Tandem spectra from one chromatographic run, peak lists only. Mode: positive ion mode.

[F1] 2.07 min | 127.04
m/z,intensidade
109.0285,0.233
109.0649,0.262
109.1015,1.000
127.0390,0.824

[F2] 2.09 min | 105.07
m/z,intensidade
103.0545,0.207
105.0701,1.000

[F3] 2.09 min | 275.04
m/z,intensidade
107.0495,0.045
143.0014,0.054
155.0013,0.084
160.1331,0.067
161.0121,0.209
173.0120,0.708
179.0226,0.216
191.0226,1.000
201.1235,0.086
209.0332,0.073
219.0541,0.037
229.0369,0.066
247.0486,0.442
265.0588,0.125

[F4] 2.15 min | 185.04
m/z,intensidade
111.0080,0.317
121.1013,0.047
139.0025,1.000
139.1115,0.044
149.0960,0.030
157.0130,0.221

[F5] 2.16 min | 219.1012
m/z,intensidade
129.0699,0.092
131.0855,0.215
141.0698,0.096
151.0753,0.069
157.0646,0.127
159.0803,0.275
169.0644,0.090
174.0674,0.293
175.0750,0.105
186.0675,0.065
189.0908,1.000
191.1064,0.089
201.0908,0.393
219.1012,0.917

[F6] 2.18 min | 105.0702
m/z,intensidade
103.0545,0.224
105.0701,1.000

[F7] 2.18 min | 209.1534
m/z,intensidade
107.0857,0.313
109.0650,0.393
109.1014,0.389
121.0649,0.292
121.1013,0.336
123.0805,1.000
125.0960,0.328
133.1011,0.631
149.0596,0.296
151.1116,0.839
153.0909,0.351
177.0544,0.409
191.1430,0.346
209.1533,0.433

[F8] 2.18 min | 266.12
m/z,intensidade
120.0810,0.045
129.0183,0.056
129.0547,0.054
133.0493,0.062
139.0025,0.061
157.0136,0.080
157.0494,1.000
175.0598,0.035
175.0959,0.036
185.0442,0.111
203.0908,0.038
213.1119,0.051

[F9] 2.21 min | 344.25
m/z,intensidade
144.1018,0.415
158.0962,0.034
173.1283,0.070
181.0489,0.087
182.0530,0.140
185.1646,0.180
199.1802,1.000
227.1752,0.088
231.1342,0.033
231.1701,0.147
245.0468,0.032

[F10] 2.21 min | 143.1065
m/z,intensidade
101.0963,0.245
102.0133,0.032
107.0857,0.466
115.0754,0.036
120.0237,0.242
125.0961,1.000
143.1065,0.237

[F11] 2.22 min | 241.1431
m/z,intensidade
107.0858,0.932
109.0651,0.372
121.1008,0.448
123.0805,0.803
125.0961,0.917
135.0804,0.514
141.0907,0.526
163.1115,0.877
165.0910,0.466
181.1219,0.495
194.9430,0.738
205.1221,0.666
223.1322,0.874
241.1400,1.000

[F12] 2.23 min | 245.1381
m/z,intensidade
107.0857,0.219
115.1231,0.059
120.0808,0.151
121.1013,0.129
125.0961,1.000
131.0490,0.146
135.0803,0.126
153.0909,0.087
163.1116,0.143
171.1015,0.171
181.1218,0.061
189.1119,0.620
227.1273,0.271
245.1389,0.371

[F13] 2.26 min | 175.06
m/z,intensidade
105.0185,0.375
111.0078,0.061
115.0391,0.204
129.0182,0.675
133.0494,1.000
133.1010,0.037
157.0493,0.809

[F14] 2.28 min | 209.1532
m/z,intensidade
107.0857,0.282
109.0650,0.313
121.1012,0.286
123.0805,1.000
125.0961,0.310
133.1011,0.528
149.0596,0.244
149.0959,0.233
149.1324,0.292
151.1115,0.775
153.0907,0.264
173.1321,0.268
191.1425,0.247
209.1534,0.482

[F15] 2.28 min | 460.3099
m/z,intensidade
133.0858,0.957
177.1121,0.170
195.0108,1.000

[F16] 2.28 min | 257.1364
m/z,intensidade
111.0806,0.031
144.1017,1.000
183.1126,0.232
211.1074,0.095
248.1091,0.057
257.1353,0.273

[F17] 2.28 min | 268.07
m/z,intensidade
127.0389,0.641
145.0494,0.620
148.0206,0.283
157.0256,0.391
157.0495,0.216
159.0543,0.289
162.0359,0.950
171.0123,0.217
171.0412,1.000
187.0259,0.214
199.0442,0.288
208.0311,0.239
210.0282,0.296
217.0364,0.250

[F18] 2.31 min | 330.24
m/z,intensidade
118.0864,0.149
185.1646,1.000
199.1803,0.181
213.1595,0.115
217.1543,0.165

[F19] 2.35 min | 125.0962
m/z,intensidade
105.0701,0.056
107.0858,0.369
109.0653,0.016
125.0961,1.000

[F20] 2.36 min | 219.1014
m/z,intensidade
131.0854,0.213
137.0597,0.099
141.0696,0.118
157.0647,0.129
159.0803,0.290
169.0638,0.087
174.0673,0.308
175.0751,0.138
186.0672,0.089
189.0908,0.931
191.1063,0.114
201.0908,0.402
201.1632,0.082
219.1012,1.000

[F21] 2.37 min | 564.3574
m/z,intensidade
131.0705,0.065
133.0858,1.000
167.0702,0.031
177.1122,0.187
207.0658,0.115
401.0768,0.066
402.0797,0.149

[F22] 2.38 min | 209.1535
m/z,intensidade
107.0858,0.300
109.0651,0.464
109.1015,0.232
121.0648,0.233
121.1012,0.271
123.0806,0.920
133.1011,0.525
135.0805,0.234
149.0596,0.300
151.1116,1.000
173.1323,0.255
177.0545,0.249
191.1429,0.281
209.1533,0.409

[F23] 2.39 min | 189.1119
m/z,intensidade
107.0858,0.193
125.0961,1.000
131.0854,0.059
133.1010,0.044
135.0802,0.080
143.1069,0.055
145.1013,0.042
147.0802,0.050
153.0904,0.062
161.0952,0.061
165.9818,0.041
171.1013,0.143
171.1164,0.053
189.1116,0.311

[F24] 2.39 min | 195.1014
m/z,intensidade
107.0494,0.593
107.0858,0.313
121.1012,0.561
131.0855,0.449
135.0804,0.389
135.1168,0.243
149.0233,0.227
149.0959,0.809
163.0753,0.511
167.0701,0.379
167.1066,0.183
177.0545,0.233
177.0908,0.419
195.1016,1.000

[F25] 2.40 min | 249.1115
m/z,intensidade
129.0698,0.063
131.0855,0.093
157.0645,0.047
159.0802,0.249
161.0958,0.080
171.0802,0.059
187.0751,0.252
189.0907,0.135
199.0751,0.036
204.0779,0.122
216.0775,0.042
221.1167,0.049
231.1012,0.100
249.1119,1.000

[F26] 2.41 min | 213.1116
m/z,intensidade
107.0494,0.317
107.0858,0.420
109.0286,0.348
121.1011,0.570
126.0312,0.770
131.0854,0.323
141.0545,1.000
149.0959,0.879
167.0338,0.325
167.0701,0.695
167.1062,0.250
177.0909,0.470
185.0444,0.248
195.1013,0.508

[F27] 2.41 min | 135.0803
m/z,intensidade
105.0703,0.139
107.0493,0.085
107.0858,1.000
109.0651,0.037
117.0699,0.109
119.0857,0.049
135.0804,0.601

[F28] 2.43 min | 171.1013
m/z,intensidade
101.0965,0.065
107.0858,0.678
111.0804,0.070
125.0961,1.000
135.0804,0.130
135.1167,0.038
153.0902,0.072
171.1004,0.037

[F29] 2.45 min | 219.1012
m/z,intensidade
129.0697,0.086
131.0855,0.196
141.0698,0.103
157.0645,0.137
158.0724,0.039
159.0803,0.267
169.0644,0.101
174.0673,0.312
175.0751,0.110
186.0674,0.084
189.0908,1.000
191.1065,0.091
201.0907,0.382
219.1013,0.900

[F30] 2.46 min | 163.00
m/z,intensidade
116.9663,0.223
131.0490,0.062
135.0439,0.063
139.9819,1.000
145.0281,0.047

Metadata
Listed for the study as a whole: Homo sapiens, Felis catus
Instrument: qExactive
Preparation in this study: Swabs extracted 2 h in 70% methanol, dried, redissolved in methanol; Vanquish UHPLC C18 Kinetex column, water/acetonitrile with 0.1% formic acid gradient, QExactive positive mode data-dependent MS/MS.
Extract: 70% methanol swab extract
Method: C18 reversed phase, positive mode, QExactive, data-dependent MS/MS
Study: Fermentation Festival Samples GNPS
Accession: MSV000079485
